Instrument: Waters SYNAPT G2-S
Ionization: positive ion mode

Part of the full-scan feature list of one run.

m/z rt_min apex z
142.948 0.61 1.7e3 -
114.091 0.76 1.7e3 -
123.056 0.76 1.4e3 -
218.987 0.76 9.7e2 -
156.102 0.76 9.6e2 -
171.149 0.76 8.5e2 -
356.948 0.84 2.1e3 -
226.068 0.84 1.7e3 -
142.939 0.84 1.6e3 -
164.071 0.84 1.4e3 -
255.095 0.84 1.3e3 -
308.084 0.84 1.2e3 -
144.066 0.84 1.2e3 -
242.100 0.84 8.9e2 -
112.040 0.89 2.2e3 -
160.097 0.89 2.1e3 -
235.080 0.89 2.0e3 -
347.033 0.89 1.4e3 -
170.081 0.89 1.3e3 -
137.060 0.89 1.2e3 -
258.980 0.89 1.1e3 -
199.083 0.89 6.7e2 -
299.933 0.89 6.5e2 -
199.960 0.89 5.9e2 -
384.187 0.95 2.2e3 -
124.050 0.95 1.6e3 -
230.981 0.95 1.4e3 -
190.017 0.95 1.3e3 -
173.962 0.95 8.9e2 -
162.076 0.95 6.5e2 -
406.096 0.95 6.2e2 -
276.180 0.95 5.9e2 -
172.097 1.03 2.2e3 -
230.103 1.03 2.2e3 -
269.111 1.03 1.7e3 -
224.066 1.03 1.5e3 -
122.026 1.03 1.3e3 -
229.032 1.03 1.2e3 -
124.991 1.03 9.5e2 -
274.165 1.03 8.6e2 -
168.981 1.03 7.8e2 -
148.061 1.03 7.1e2 -
131.951 1.03 5.7e2 -
163.087 1.09 1.8e3 -
274.103 1.09 1.6e3 -
184.097 1.09 1.3e3 -
256.092 1.09 1.2e3 -
213.123 1.09 9.7e2 -
408.124 1.09 8.9e2 -
356.169 1.09 7.7e2 -
366.176 1.09 7.2e2 -
269.160 1.09 7.0e2 -
226.107 1.09 5.4e2 -
178.049 1.09 4.3e2 -
253.115 1.17 1.9e3 -
222.037 1.17 1.7e3 -
121.065 1.17 1.7e3 -
267.077 1.17 1.5e3 -
169.097 1.17 1.4e3 -
213.086 1.17 1.2e3 -
182.045 1.17 1.2e3 -
158.081 1.17 9.5e2 -
177.958 1.17 5.6e2 -
339.092 1.17 5.3e2 -
193.930 1.17 5.2e2 -
150.055 1.23 1.9e3 -
182.997 1.23 1.1e3 -
165.016 1.23 8.6e2 -
363.028 1.23 8.1e2 -
395.079 1.23 7.6e2 -
207.074 1.23 7.0e2 -
185.092 1.30 2.0e3 -
243.041 1.30 1.7e3 -
164.930 1.30 5.3e2 -
309.081 1.30 4.0e2 -
108.045 1.36 2.2e3 -
199.059 1.36 1.9e3 -
189.043 1.36 1.8e3 -
359.035 1.36 1.8e3 -
268.079 1.36 8.9e2 -
297.051 1.36 7.1e2 -
139.988 1.36 5.1e2 -
152.057 1.36 4.0e2 -
261.096 1.42 1.9e3 -
140.082 1.42 1.8e3 -
233.113 1.42 1.7e3 -
186.055 1.42 1.4e3 -
143.002 1.42 6.4e2 -
164.986 1.42 6.3e2 -
204.033 1.42 5.0e2 -
151.008 1.42 4.5e2 -
153.912 1.42 4.2e2 -
192.947 1.42 3.3e2 -
158.060 1.50 2.2e3 -
279.094 1.50 2.1e3 -
195.912 1.50 1.4e3 -
250.959 1.50 1.3e3 -
190.933 1.50 1.2e3 -
268.909 1.50 1.0e3 -
218.928 1.50 7.3e2 -
125.987 1.50 5.1e2 -
130.967 1.50 4.5e2 -
227.051 1.50 4.5e2 -
155.082 1.56 1.6e3 -
113.964 1.56 1.6e3 -
209.042 1.56 1.3e3 -
142.064 1.56 1.3e3 -
144.992 1.56 7.0e2 -
151.922 1.56 6.9e2 -
112.956 1.56 6.1e2 -
167.917 1.56 4.6e2 -
208.943 1.56 4.4e2 -
264.975 1.64 1.5e3 -
137.988 1.64 1.4e3 -
160.076 1.77 2.1e3 -
191.082 1.77 1.9e3 -
160.097 1.77 1.2e3 -
122.027 1.83 2.1e3 -
162.091 1.83 1.8e3 -
239.053 1.83 1.7e3 -
288.087 1.83 1.7e3 -
223.108 1.89 2.3e3 -
243.047 1.89 2.1e3 -
415.119 1.89 1.9e3 -
241.119 1.89 1.9e3 -
161.060 1.89 1.9e3 -
183.064 1.89 1.8e3 -
132.081 1.89 1.7e3 -
186.020 1.89 1.3e3 -
168.102 1.89 1.1e3 -
210.075 1.98 2.2e3 -
169.049 1.98 2.2e3 -
294.134 1.98 2.0e3 -
339.068 1.98 1.9e3 -
258.111 1.98 1.9e3 -
438.139 1.98 1.9e3 -
199.096 1.98 1.8e3 -
408.128 1.98 1.8e3 -
394.112 1.98 1.7e3 -
411.089 1.98 1.3e3 -
265.067 2.04 2.1e3 -
467.113 2.04 1.9e3 -
380.134 2.04 1.8e3 -
169.133 2.04 1.5e3 -
121.065 2.04 1.4e3 -
380.096 2.04 1.3e3 -
235.096 2.12 2.2e3 -
443.150 2.12 2.2e3 -
191.106 2.12 2.0e3 -
269.098 2.12 1.6e3 -
196.133 2.12 1.5e3 -
481.131 2.12 1.3e3 -
344.113 2.18 1.6e3 -
282.132 2.26 1.7e3 -
105.070 2.32 2.2e3 -
467.150 2.32 1.6e3 -
321.095 2.32 1.2e3 -
185.023 2.32 1.1e3 -
295.151 2.38 2.0e3 -
149.096 2.38 1.9e3 -
277.105 2.38 1.5e3 -
477.136 2.38 1.5e3 -
317.152 2.38 1.3e3 -
405.171 2.38 1.1e3 -
316.211 2.46 2.3e3 -
189.091 2.46 2.2e3 -
305.100 2.46 2.0e3 -
203.069 2.46 1.7e3 -
273.073 2.46 1.3e3 -
137.096 2.46 1.2e3 -
475.120 2.46 1.2e3 -
177.091 2.46 1.1e3 -
453.136 2.52 2.1e3 -
285.130 2.52 2.1e3 -
419.094 2.52 2.1e3 -
493.132 2.52 2.1e3 -
455.163 2.52 1.9e3 -
251.126 2.52 1.8e3 -
291.120 2.52 1.7e3 -
237.111 2.52 1.3e3 -
447.125 2.52 1.1e3 -
167.107 2.52 1.0e3 -
271.096 2.52 9.4e2 -
285.074 2.52 8.6e2 -
453.171 2.60 1.6e3 -
439.156 2.60 1.2e3 -
133.065 2.66 1.7e3 -
145.065 2.66 1.7e3 -
339.140 2.66 1.1e3 -
325.161 2.66 8.5e2 -
187.075 2.66 7.1e2 -
290.101 2.74 1.8e3 -
231.100 2.74 1.6e3 -
257.080 2.74 1.1e3 -
145.102 2.80 1.8e3 -
131.086 2.80 1.4e3 -
261.109 2.80 1.4e3 -
128.062 2.80 1.2e3 -
141.070 2.80 1.1e3 -
143.086 2.80 1.0e3 -
